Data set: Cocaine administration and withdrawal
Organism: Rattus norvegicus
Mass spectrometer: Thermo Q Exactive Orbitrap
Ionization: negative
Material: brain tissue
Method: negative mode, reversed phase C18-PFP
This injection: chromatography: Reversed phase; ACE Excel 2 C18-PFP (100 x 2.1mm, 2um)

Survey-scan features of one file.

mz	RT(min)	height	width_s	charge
204.0	1.45	6.4e4	2	1
247.1	1.46	9.9e4	2	1
384.2	1.46	8.0e4	2	1
443.2	1.49	1.9e5	2	1
283.1	1.49	1.5e5	2	1
314.2	1.49	7.6e4	2	1
405.2	1.52	2.9e5	2	1
811.0	1.52	5.8e4	2	1
673.1	1.53	1.7e5	2	1
275.1	1.54	2.5e5	2	1
803.0	1.54	2.3e5	3	1
802.3	1.54	1.2e5	1	-
267.1	1.54	3.5e6	2	1
535.0	1.54	6.0e5	2	1
429.2	1.56	1.9e5	2	1
697.0	1.56	9.2e4	1	1
380.2	1.57	1.9e5	2	1
282.1	1.59	9.5e5	2	1
565.1	1.59	1.1e5	2	1
412.1	1.59	7.2e4	2	1
203.1	1.59	6.2e4	2	1
251.1	1.62	6.7e4	1	-
157.1	1.65	6.2e4	2	1
933.4	1.67	8.0e4	2	1
369.2	1.69	1.1e5	2	1
238.0	1.70	9.5e4	2	1
854.1	1.72	9.2e4	2	1
267.1	1.75	1.4e5	2	1
416.2	1.75	7.1e4	2	1
279.1	1.75	6.9e4	2	1
292.1	1.78	5.5e5	2	1
585.0	1.78	5.3e5	2	1
369.2	1.78	8.8e4	2	1
207.1	1.78	5.4e4	2	-
395.2	1.80	1.1e5	2	1
233.0	1.82	6.9e5	2	1
296.1	1.83	7.1e4	2	1
352.1	1.86	6.5e4	2	1
411.2	1.87	7.3e4	2	1
453.3	1.89	9.7e4	2	1
